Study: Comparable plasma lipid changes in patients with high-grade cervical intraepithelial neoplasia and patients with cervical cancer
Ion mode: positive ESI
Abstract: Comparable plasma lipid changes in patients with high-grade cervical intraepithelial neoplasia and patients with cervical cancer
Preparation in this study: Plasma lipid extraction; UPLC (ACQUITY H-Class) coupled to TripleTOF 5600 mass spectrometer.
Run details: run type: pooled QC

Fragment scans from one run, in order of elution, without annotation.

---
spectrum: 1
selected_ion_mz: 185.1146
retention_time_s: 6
MZ: [185.1126, 185.1165, 144.0544, 84.0796, 170.0921, 55.0572, 170.1106]
intensity: [100, 81, 14, 9, 9, 5, 5]

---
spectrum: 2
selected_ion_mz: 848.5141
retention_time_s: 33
MZ: [848.5142, 848.5018, 848.5224, 724.8274, 786.9391, 804.7957, 817.9195, 818.1094, 818.2388, 818.4570, 820.8962, 826.1306, 826.2606, 826.3865, 831.4509, 839.2097, 846.4453]
intensity: [100, 71, 53, 12, 12, 12, 5, 5, 5, 5, 5, 5, 5, 5, 5, 5, 5]

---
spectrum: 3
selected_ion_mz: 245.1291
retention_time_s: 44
MZ: [245.1296, 59.0641, 128.9523, 210.1237]
intensity: [100, 14, 14, 14]

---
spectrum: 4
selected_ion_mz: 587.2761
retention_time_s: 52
MZ: [587.2682, 587.2784, 300.1368, 300.1417, 301.1388, 299.1439]
intensity: [100, 70, 25, 20, 20, 10]

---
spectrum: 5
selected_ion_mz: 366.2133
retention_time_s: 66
MZ: [88.1143, 88.1116, 88.1170, 366.2106, 265.1459, 279.0869, 324.1562, 349.2190, 349.2876]
intensity: [100, 85, 68, 32, 10, 10, 10, 10, 10]

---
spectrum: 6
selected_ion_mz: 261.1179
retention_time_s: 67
MZ: [200.9729, 136.9210, 59.0622, 71.0863, 85.0347, 114.0628, 121.1128, 129.0489, 133.0976, 145.0840, 149.0194, 156.9049, 157.0253, 172.9772, 175.9200, 183.1113, 184.1855]
intensity: [100, 64, 32, 32, 32, 32, 32, 32, 32, 32, 32, 32, 32, 32, 32, 32, 32]

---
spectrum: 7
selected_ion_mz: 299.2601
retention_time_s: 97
MZ: [281.2390, 299.2588, 240.9797, 249.2502]
intensity: [100, 100, 32, 32]

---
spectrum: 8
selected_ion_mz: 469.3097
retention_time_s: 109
MZ: [469.3139, 469.3077, 184.0740, 155.1064, 185.0741, 281.2606, 285.2459, 310.1871, 345.2437, 348.8628, 362.9707, 386.1588, 386.9589]
intensity: [100, 48, 20, 4, 4, 4, 4, 4, 4, 4, 4, 4, 4]

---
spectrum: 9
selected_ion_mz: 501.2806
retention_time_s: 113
MZ: [501.2872, 501.2777, 59.0576, 102.1273, 149.0966, 360.2541, 372.8619, 377.3058, 395.8473, 439.2753, 440.9857, 441.0925]
intensity: [100, 65, 5, 5, 5, 5, 5, 5, 5, 5, 5, 5]

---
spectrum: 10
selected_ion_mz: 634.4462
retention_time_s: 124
MZ: [634.4450, 590.8633, 617.4321, 279.1560, 429.2248, 450.8352, 471.3492, 501.1239, 510.8011, 520.0165, 529.3631, 529.9517, 532.9189, 547.3106, 560.8831, 572.8417, 572.9330, 574.1308]
intensity: [100, 7, 7, 3, 3, 3, 3, 3, 3, 3, 3, 3, 3, 3, 3, 3, 3, 3]

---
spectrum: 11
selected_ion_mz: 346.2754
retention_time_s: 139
MZ: [346.2756, 329.0046, 174.9893, 329.1943, 329.2456, 59.0663, 175.1426, 197.1331, 201.1727, 329.1507, 329.2353, 329.3225]
intensity: [100, 23, 9, 9, 9, 4, 4, 4, 4, 4, 4, 4]

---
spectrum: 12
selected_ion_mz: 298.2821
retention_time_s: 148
MZ: [298.2843, 266.2537, 266.2583, 248.2497, 266.2652, 256.9577, 266.2468, 178.1662, 248.2386, 256.9759]
intensity: [100, 24, 24, 19, 19, 14, 14, 9, 9, 9]

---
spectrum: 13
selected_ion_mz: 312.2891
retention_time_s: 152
MZ: [312.2876, 312.2926, 263.2371, 245.2266, 263.2325, 295.2511, 295.2584, 245.2177, 295.2633, 88.1103, 57.0691, 295.3531]
intensity: [100, 58, 12, 10, 10, 10, 10, 8, 8, 5, 2, 2]

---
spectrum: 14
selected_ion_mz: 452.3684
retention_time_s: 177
MZ: [452.3719, 452.3659, 435.3639, 239.1498, 59.0739, 125.1052, 253.1311, 289.1464, 323.8946, 365.2300, 365.2516, 370.9469, 389.3362, 394.2246]
intensity: [100, 67, 17, 11, 5, 5, 5, 5, 5, 5, 5, 5, 5, 5]

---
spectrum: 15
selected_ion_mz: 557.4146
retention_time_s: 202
MZ: [557.4133, 548.8899, 548.8998]
intensity: [100, 14, 14]

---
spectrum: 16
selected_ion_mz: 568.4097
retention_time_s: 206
MZ: [510.3620, 510.3524, 510.3396, 510.3460, 510.3716, 568.4116, 568.4048, 551.4515, 508.1906, 533.4456]
intensity: [100, 84, 63, 63, 63, 58, 53, 16, 10, 10]

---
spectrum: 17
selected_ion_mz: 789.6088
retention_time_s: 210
MZ: [789.6119, 530.3402, 552.4507, 730.4597, 736.6091, 745.9683, 758.3524, 758.9517, 759.2904, 759.8317]
intensity: [100, 5, 5, 5, 5, 5, 5, 5, 5, 5]

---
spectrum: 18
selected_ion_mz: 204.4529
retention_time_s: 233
MZ: [149.0221, 149.0238, 149.0204, 149.0187, 149.0170, 149.0307, 65.0412, 87.0459, 89.0437, 101.0065, 102.0129, 125.0242, 127.0387, 128.0743, 144.0317, 144.0589, 144.0639, 144.1030, 144.9216, 145.9235, 145.9252, 155.1094, 162.0713, 169.0813, 186.0261, 187.1068]
intensity: [100, 61, 45, 33, 28, 22, 5, 5, 5, 5, 5, 5, 5, 5, 5, 5, 5, 5, 5, 5, 5, 5, 5, 5, 5, 5]

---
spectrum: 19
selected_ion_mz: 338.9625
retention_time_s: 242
MZ: [338.9590, 256.9626, 256.9377]
intensity: [100, 26, 15]

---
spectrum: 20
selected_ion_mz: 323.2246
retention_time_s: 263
MZ: [323.2204, 58.8872, 69.0694, 195.1069, 197.1271, 218.9284, 219.0162, 220.8916]
intensity: [100, 5, 5, 5, 5, 5, 5, 5]

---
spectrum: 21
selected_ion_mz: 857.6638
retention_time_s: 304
MZ: [857.6601, 857.6683, 728.5839, 251.8291, 795.7877]
intensity: [100, 91, 8, 4, 4]

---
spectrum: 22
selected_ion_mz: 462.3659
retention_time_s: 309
MZ: [445.1200, 445.1260, 445.1051, 429.0926, 429.1014, 341.0144, 429.0750, 429.0868, 462.3644]
intensity: [100, 100, 92, 46, 46, 38, 38, 31, 23]

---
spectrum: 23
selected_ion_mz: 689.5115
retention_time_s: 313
MZ: [689.5050, 680.9910]
intensity: [100, 9]

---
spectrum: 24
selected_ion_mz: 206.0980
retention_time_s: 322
MZ: [150.0246, 150.0281, 149.0277, 149.0243, 146.9172, 146.9223, 149.0191, 149.0329, 149.0157, 57.0745]
intensity: [100, 67, 33, 29, 24, 19, 19, 14, 9, 5]

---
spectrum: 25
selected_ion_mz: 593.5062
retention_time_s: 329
MZ: [593.4447, 593.4275, 593.4378, 593.4550, 593.9439, 593.5170, 593.5032, 593.4963, 593.9301, 593.5101, 593.9507, 593.4619, 593.4069, 593.9576, 593.4825, 593.9198, 593.9645, 593.2899]
intensity: [100, 66, 54, 46, 36, 33, 31, 29, 29, 24, 24, 22, 22, 19, 17, 17, 14, 10]

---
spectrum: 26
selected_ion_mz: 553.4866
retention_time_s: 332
MZ: [553.4885, 553.4785, 536.4564, 536.4727, 536.4335]
intensity: [100, 72, 14, 14, 7]

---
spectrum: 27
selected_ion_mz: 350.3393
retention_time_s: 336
MZ: [350.3399, 350.3346, 333.2967, 333.3070, 151.0945]
intensity: [100, 62, 9, 9, 6]

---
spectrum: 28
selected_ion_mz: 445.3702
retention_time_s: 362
MZ: [445.3672, 59.0675, 59.0620, 445.3761, 341.0168]
intensity: [100, 63, 54, 46, 28]

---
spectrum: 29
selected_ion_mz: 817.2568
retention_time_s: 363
MZ: [817.2576, 817.2656, 817.2454, 59.0631]
intensity: [100, 67, 60, 11]

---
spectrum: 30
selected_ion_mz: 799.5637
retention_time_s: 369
MZ: [799.5537, 799.5617, 799.5737, 781.5582, 781.5700, 184.0680]
intensity: [100, 100, 67, 33, 17, 11]

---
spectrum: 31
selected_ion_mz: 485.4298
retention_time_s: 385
MZ: [485.4247, 485.4310, 59.0642, 59.0685, 59.0598]
intensity: [100, 84, 16, 13, 8]

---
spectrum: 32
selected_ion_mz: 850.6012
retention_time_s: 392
MZ: [850.5987, 850.6110, 832.5928, 832.5806, 832.5684, 832.5235]
intensity: [100, 47, 34, 29, 17, 12]

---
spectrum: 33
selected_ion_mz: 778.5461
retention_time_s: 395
MZ: [778.5358, 778.5516, 170.1379, 685.2748, 696.0018, 712.5558]
intensity: [100, 58, 5, 5, 5, 5]

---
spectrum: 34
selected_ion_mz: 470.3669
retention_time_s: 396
MZ: [470.3641, 470.3734, 59.0618, 88.1236, 295.6863, 300.8593, 363.8970, 365.9429]
intensity: [100, 75, 5, 5, 5, 5, 5, 5]

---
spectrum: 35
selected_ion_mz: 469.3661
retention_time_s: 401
MZ: [469.3595, 469.3687, 160.9317, 177.1154, 340.9489, 368.2737, 371.1643, 382.2482, 386.9587, 387.2645, 393.1926, 408.8867, 410.1763, 411.2242]
intensity: [100, 91, 4, 4, 4, 4, 4, 4, 4, 4, 4, 4, 4, 4]

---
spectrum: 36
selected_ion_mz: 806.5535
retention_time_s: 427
MZ: [806.5651, 806.5491, 184.0664]
intensity: [100, 80, 5]

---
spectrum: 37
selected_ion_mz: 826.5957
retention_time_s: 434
MZ: [826.5935, 826.5854, 826.6057, 808.5436]
intensity: [100, 55, 50, 9]

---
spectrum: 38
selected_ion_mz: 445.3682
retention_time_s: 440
MZ: [445.3734, 59.0643, 59.0686, 307.2950, 428.3788, 417.3732, 429.0956, 289.2739, 289.2931, 305.2156]
intensity: [100, 44, 22, 22, 22, 17, 17, 11, 11, 11]

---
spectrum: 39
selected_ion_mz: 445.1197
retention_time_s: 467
MZ: [445.1249, 59.0652, 59.0598, 429.0828, 341.0136, 428.3602, 299.9994, 427.3724]
intensity: [100, 84, 51, 51, 33, 33, 16, 16]

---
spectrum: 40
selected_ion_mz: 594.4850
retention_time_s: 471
MZ: [594.4793, 594.4897, 592.6515, 534.2385, 133.0987, 532.8091, 536.2226, 550.8343, 550.9072, 553.4703]
intensity: [100, 74, 5, 4, 2, 2, 2, 2, 2, 2]
